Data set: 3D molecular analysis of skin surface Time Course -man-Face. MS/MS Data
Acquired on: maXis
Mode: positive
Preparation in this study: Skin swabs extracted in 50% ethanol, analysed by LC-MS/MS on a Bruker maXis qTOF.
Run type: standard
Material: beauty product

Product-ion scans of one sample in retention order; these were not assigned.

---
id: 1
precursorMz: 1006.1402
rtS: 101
Mz: [175.0379,352.0725,400.4463,464.7837,499.7510,505.0338,515.9491,625.3181,638.8893,654.9354,731.2717,736.7519,769.9631,929.6435,934.2155,943.9771,944.9964,945.0571,945.2206,945.9774,947.1661,949.8737]
I: [195,131,174,195,226,84,32,184,263,195,163,231,152,163,84,999,168,126,79,100,68,142]

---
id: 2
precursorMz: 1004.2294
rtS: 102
Mz: [376.9450,410.0636,413.7975,415.8757,720.1274,750.5228,774.3847,810.9484,817.1339,931.1057,943.9836,944.1021,944.2121,944.9728,945.0090,945.0740,946.1077,947.7540,948.8014,954.5383]
I: [215,157,168,157,58,192,267,197,226,139,999,186,267,168,197,110,99,75,52,122]

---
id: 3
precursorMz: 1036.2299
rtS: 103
Mz: [531.9973,657.7942,715.1883,718.6232,741.3914,749.8475,750.4630,759.5240,820.2811,825.0673,874.3130,933.3467,943.9861,949.5062,972.9692,975.5249,982.7587,1021.5614]
I: [518,400,400,209,154,345,463,281,218,45,191,182,999,291,390,436,236,318]

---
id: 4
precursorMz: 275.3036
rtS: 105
Mz: [120.0611,165.0076,200.9287,212.9151,230.9259,273.1661]
I: [453,204,555,453,462,999]

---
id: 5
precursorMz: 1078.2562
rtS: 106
Mz: [81.9090,154.0934,157.0455,157.0853,157.1078,452.8383,723.0233,920.8895,922.0064,931.7189,943.9717,943.9842,944.0056,945.4472,983.2950]
I: [35,349,154,999,265,147,126,238,175,147,272,175,217,363,238]

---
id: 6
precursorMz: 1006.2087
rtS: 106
Mz: [118.0084,191.0668,304.7006,413.9311,569.6292,614.3158,746.8549,750.5665,752.4640,790.1665,862.0590,888.7039,943.9960,944.0900,945.0064,945.9965,947.0073,962.8089]
I: [203,260,41,219,130,276,162,203,41,325,203,138,999,195,512,219,244,300]

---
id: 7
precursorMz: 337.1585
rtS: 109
Mz: [202.8588,208.7594,261.0711,277.2078,329.2207,335.2271,335.2604]
I: [859,999,519,539,539,719,759]

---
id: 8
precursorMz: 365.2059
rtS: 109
Mz: [202.9977,256.9356,301.7462,322.1640,323.2252,324.3633,341.1787,359.1009,363.4104]
I: [999,350,280,754,280,649,350,456,298]

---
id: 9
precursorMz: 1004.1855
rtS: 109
Mz: [331.3135,404.7643,529.9072,626.4327,657.9266,666.1094,699.0150,702.9592,799.8680,821.2665,871.5861,907.6466,915.4109,943.9952,944.0836,944.9850,981.4868,999.1308]
I: [64,230,198,182,187,96,139,102,155,150,214,208,187,999,176,112,192,192]

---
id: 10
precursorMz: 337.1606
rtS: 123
Mz: [75.0718,227.1389,234.8775,281.0386,300.8723,311.1812,312.0414,313.2125,313.9204,317.8690,335.2453]
I: [122,950,488,780,634,512,950,634,829,365,999]

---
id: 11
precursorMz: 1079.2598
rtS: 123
Mz: [121.9227,161.0180,638.7123,740.5778,803.4482,810.6693,838.6379,943.9781,944.0208,944.9988,949.5961,951.0125,1007.4260]
I: [54,301,301,193,430,451,322,999,129,430,129,301,64]

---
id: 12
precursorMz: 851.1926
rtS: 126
Mz: [154.9980,190.8933,240.9207,248.9137,319.8970,320.9900,322.3027,354.7940,356.6546,356.7673,370.9712,391.9459,432.6874,459.1869,523.9528,547.9081,551.0504,552.0126,567.4654,633.7706,655.9526,655.9933,761.8867,785.3306,805.9307,807.9867,808.0192,808.9955]
I: [363,50,438,239,289,281,198,322,215,124,388,223,116,272,339,272,107,91,305,198,206,256,248,173,297,561,999,272]

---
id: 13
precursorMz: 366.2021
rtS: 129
Mz: [319.1255,324.1371]
I: [736,999]

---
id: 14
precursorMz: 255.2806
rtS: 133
Mz: [125.1079,161.0130,167.1270,171.1310,195.0765,237.9509,239.2351]
I: [754,999,596,683,771,736,964]

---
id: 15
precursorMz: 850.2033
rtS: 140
Mz: [201.1031,291.1609,297.9366,321.1218,330.3687,412.9435,461.9903,517.7839,523.9619,557.4324,574.0082,627.4773,630.8647,643.6830,653.2352,675.9849,676.9730,677.9773,683.6651,705.0582,724.4396,750.9191,770.0815,780.6888,787.8183,808.0095,808.9897,809.2880]
I: [274,329,318,549,252,395,230,220,373,362,307,121,143,132,274,252,329,198,285,252,351,263,198,351,154,999,395,154]

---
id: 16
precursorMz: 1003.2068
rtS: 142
Mz: [309.1708,317.7097,414.2584,613.3344,699.2931,789.9978,808.4912,826.4894,827.2844,827.6620,840.9556,841.2556,896.7789,933.0295,933.6736,934.4456,943.9116,943.9998,944.0643,944.9884,945.0547,945.9891,990.0035]
I: [318,110,169,32,188,188,182,292,104,234,221,221,201,71,214,71,78,999,370,337,253,123,143]

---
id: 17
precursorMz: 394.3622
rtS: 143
Mz: [202.9040,248.0518,278.3445,311.1674,312.1611,320.8976,329.1821,329.2457,331.1757,335.2201,352.9684]
I: [961,772,264,546,697,754,791,509,452,999,509]

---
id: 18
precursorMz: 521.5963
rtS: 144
Mz: [204.9603,225.9386,297.2432,321.9316,327.2852,425.8348,426.8451,455.8561,465.8557,477.2230,480.4872,489.4857,489.9945,492.9973,498.5025,507.9965]
I: [54,226,344,279,204,311,601,354,226,258,580,999,354,365,483,322]

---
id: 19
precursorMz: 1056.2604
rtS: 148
Mz: [589.8272,717.9987,738.7827,791.0045,799.1926,804.2611,865.7294,871.8791,900.2548,924.8884,943.9987,944.9993,945.0319,945.8071,963.7832,967.7638,1009.0059,1039.9569]
I: [181,152,277,192,209,305,220,124,310,203,999,130,158,68,186,102,141,119]

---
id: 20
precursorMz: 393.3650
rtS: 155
Mz: [149.1121,254.9082,267.1440,278.8721,283.1832,303.1846,308.9922,329.1587,348.1827,348.2198,351.7882,365.1939,372.2363,391.7056]
I: [272,613,794,863,522,999,772,953,863,885,636,885,726,182]

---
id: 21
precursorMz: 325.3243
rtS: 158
Mz: [100.0013,229.2181,253.9124,264.9803,266.9232,268.2115,268.2832,279.1913,285.2792,297.0929,323.1425]
I: [455,465,465,198,297,366,297,119,999,178,158]

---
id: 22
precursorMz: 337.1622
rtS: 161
Mz: [93.0726,144.8731,159.0530,225.1082,238.8599,247.0064,255.9669,277.2239,278.9486,303.2366,309.8704,324.2875,335.1725]
I: [846,478,760,846,630,999,586,673,933,304,651,608,217]

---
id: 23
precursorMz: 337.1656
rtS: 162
Mz: [128.9815,139.0836,142.0643,250.9638,275.0787,277.2138,278.0324,283.9736,290.9777,292.8364,293.1769,294.2029,295.2032,297.9160,305.2174,310.9145,311.1917,321.1681,321.3107,322.9099,329.1947,334.8483]
I: [999,625,78,156,468,515,468,515,562,421,609,281,593,343,468,500,796,625,656,609,765,421]

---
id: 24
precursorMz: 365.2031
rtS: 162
Mz: [107.0857,149.9902,189.1303,229.8386,255.0194,318.0639,321.2144,327.2346,335.8645,339.9044,363.2466]
I: [754,622,773,94,528,207,566,999,829,566,641]

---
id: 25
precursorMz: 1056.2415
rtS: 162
Mz: [114.1043,115.0880,415.1571,480.2557,560.8043,610.8438,655.0867,713.8414,739.8686,801.8364,822.3025,848.3825,852.0651,855.4998,865.8802,881.4296,893.3147,900.6713,904.6810,906.5125,941.7913,943.9950,944.0632,944.1121,946.0504,962.3314,983.6855,989.0388]
I: [520,632,387,571,459,459,377,296,408,285,479,275,449,235,398,357,459,255,428,275,347,999,326,336,306,469,357,377]

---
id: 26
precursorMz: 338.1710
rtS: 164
Mz: [135.0576,197.0424,233.8239,246.0289,253.1457,270.9314,276.9125,292.8909,294.2301,333.9936,334.3935,335.2524]
I: [573,475,802,98,524,475,491,999,524,328,459,508]

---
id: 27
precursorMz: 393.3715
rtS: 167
Mz: [156.9478,167.0291,230.0375,285.8904,315.2147,335.9226,346.9143,347.1885,355.2508,389.4138,391.0247]
I: [999,904,856,833,856,666,856,690,928,428,951]

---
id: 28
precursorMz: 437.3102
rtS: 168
Mz: [142.9784,170.1591,170.9903,245.9632,253.9975,254.8890,304.0126,331.2149,336.9478,337.1048,346.9106,348.1602,357.3457,393.3131,435.2683]
I: [917,795,713,876,734,897,917,591,999,999,204,673,408,775,489]

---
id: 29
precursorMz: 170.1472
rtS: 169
Mz: [109.0685,136.8409,155.1047]
I: [999,125,924]

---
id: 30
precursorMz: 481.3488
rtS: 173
Mz: [194.1105,217.0454,240.9172,266.2211,266.9843,321.2068,355.2205,377.3066,383.2213,383.9224,386.9369,390.1674,435.2346,436.7173,441.1425,454.1155,460.8967]
I: [596,902,387,999,838,612,306,435,515,757,548,193,483,773,773,628,757]

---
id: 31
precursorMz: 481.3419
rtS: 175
Mz: [124.0709,216.9236,227.0157,252.1464,326.9140,358.8359,406.4894,407.9664,423.1252,432.9184,437.4867,463.8178]
I: [94,678,453,622,584,565,735,453,528,584,999,754]

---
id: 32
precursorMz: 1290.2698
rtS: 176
Mz: [215.9989,287.9791,302.0010,333.2122,352.3737,353.3862,369.0333,370.0255,370.0580,371.0247,372.0207,372.0270,574.8320,739.1159,794.3904,874.4099,915.9074,933.3676,1001.8704,1113.6219,1125.7612,1139.7920,1151.6204,1158.1708,1199.8892,1224.9799,1242.2413,1255.1382]
I: [188,237,199,177,281,298,999,243,292,226,248,232,260,232,199,171,248,182,237,166,193,188,193,226,166,254,144,210]

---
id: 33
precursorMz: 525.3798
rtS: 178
Mz: [268.9965,337.1228,352.7845,390.9930,393.9205,476.8571,477.1829,478.9441,484.8033,490.1255,499.4959,499.5938,507.9909,511.3855]
I: [109,291,418,636,109,454,636,327,636,490,781,509,999,436]

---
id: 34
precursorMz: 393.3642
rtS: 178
Mz: [140.9970,149.0249,209.1411,261.1120,282.9921,284.9125,329.1691,329.1980,333.0234,337.2214,347.1920,348.1934,357.8871,391.1738,393.3641]
I: [795,999,999,886,590,795,863,295,250,886,636,659,227,749,159]

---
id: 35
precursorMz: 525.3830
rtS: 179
Mz: [205.8892,220.0693,257.2473,275.2467,309.0687,380.2409,414.2656,436.8505,462.4910,464.0107,478.1610,481.0009,483.8579]
I: [185,592,759,536,610,629,629,241,722,999,222,814,796]

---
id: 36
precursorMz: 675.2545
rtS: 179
Mz: [239.1824,250.9036,252.9778,305.9994,311.0299,315.9919,318.0139,322.9953,326.0157,327.1910,351.0235,367.2336,369.0403,370.0228,370.9055,371.0513,399.1724,449.9632,468.9852,506.7858,629.4609,670.7764]
I: [123,323,238,277,346,369,315,330,200,284,238,292,999,323,85,254,54,330,92,261,277,277]

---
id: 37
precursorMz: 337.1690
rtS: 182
Mz: [175.0294,198.0906,239.2347,268.1980,279.1940,315.6773,335.2339,337.1667]
I: [999,638,787,616,893,127,914,787]

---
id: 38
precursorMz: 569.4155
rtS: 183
Mz: [201.0352,226.9536,259.9435,267.1696,295.9313,304.1617,342.1187,343.0501,358.8812,361.1455,362.9241,371.7756,372.4201,454.2684,462.8247,472.9952,510.2258,511.8669,514.0292,528.6472,539.6655,557.7558]
I: [960,862,548,548,705,999,607,745,764,842,588,627,960,274,627,588,862,646,588,646,784,588]

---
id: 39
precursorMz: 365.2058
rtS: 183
Mz: [218.8760,229.7509,230.2245,233.7856,278.8983,285.0334,299.2009,300.1995,305.8568,339.2223,363.2122]
I: [517,232,571,89,464,999,500,571,393,874,963]

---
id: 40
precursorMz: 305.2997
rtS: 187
Mz: [168.1103,200.0717,220.0721,238.0761,245.8912,245.9161,257.0270,263.0889,285.2045,287.2773,303.0005,303.2256]
I: [867,529,999,647,544,382,88,603,544,367,367,529]

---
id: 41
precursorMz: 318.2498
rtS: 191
Mz: [106.0855,153.8706,196.1191,202.9629,243.1047,244.1571,256.9952,285.2415,308.2544]
I: [548,548,854,870,999,532,709,644,500]

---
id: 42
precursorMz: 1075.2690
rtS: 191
Mz: [154.0929,156.1006,157.0548,157.0861,293.9807,335.9186,347.2901,482.8256,687.9661,795.9155,851.0538,873.3922,930.1555,931.5997,944.0125,944.9663,945.0152,946.1038,957.1970,1032.3734]
I: [999,574,504,415,317,277,49,435,356,297,277,307,346,336,603,336,247,445,366,119]

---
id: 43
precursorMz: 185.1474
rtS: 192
Mz: [92.0279,111.9369,116.9667,118.9475,122.1114,122.1554,127.0887,141.9562,147.9121,153.9595,159.9658,163.1117,167.1061,177.9809]
I: [535,689,408,464,521,816,774,788,549,605,563,999,352,436]

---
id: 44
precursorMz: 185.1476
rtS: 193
Mz: [97.9688,124.9720,127.1021,141.9605,143.9550,144.9830,149.0731,157.9809,163.1143]
I: [418,999,523,337,372,291,732,209,871]

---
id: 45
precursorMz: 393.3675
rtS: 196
Mz: [117.8588,141.0701,149.0219,149.0389,150.0288,151.1075,176.9263,195.1176,242.9154,287.1289,296.9994,304.9006,311.1699,313.1764,334.2655,350.1814,355.7978,370.1738]
I: [909,767,999,927,820,571,535,464,500,571,606,714,571,874,767,410,481,731]

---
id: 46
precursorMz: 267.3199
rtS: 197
Mz: [105.0309,133.0951,142.1042,183.0389,229.2141,245.9314,247.2338,249.1891,265.1281]
I: [565,456,456,434,999,543,304,554,423]

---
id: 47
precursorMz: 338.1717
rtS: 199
Mz: [128.9382,131.0039,147.8514,177.8533,203.0420,217.9937,224.0434,237.1469,295.7392,301.1749,319.1849,331.2177,333.1680,336.2500,336.2938]
I: [641,999,490,867,452,358,886,980,697,528,415,697,622,735,980]

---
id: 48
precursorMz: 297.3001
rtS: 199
Mz: [121.0629,184.1441,237.2143,250.9694,254.9107,256.1220,257.2483,259.2028,275.2132,275.9396,279.2467,280.2347,281.2444,295.1580,295.1853]
I: [532,999,612,387,645,580,612,612,773,435,564,661,451,354,532]

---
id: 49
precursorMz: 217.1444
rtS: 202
Mz: [176.0701,188.1328,209.0775,214.1784,215.0846,215.1040,215.1315]
I: [847,716,869,977,804,999,999]

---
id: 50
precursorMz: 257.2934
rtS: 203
Mz: [172.1806,195.2175,215.0409,237.2144,240.2413,251.0230]
I: [977,977,999,866,666,710]

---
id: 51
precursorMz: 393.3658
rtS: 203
Mz: [264.9243,279.0507,279.1703,281.1845,287.8673,311.1768,327.1617,330.8885,331.2214,365.1891,372.9302,389.1932]
I: [848,245,999,848,94,660,867,641,622,697,697,339]
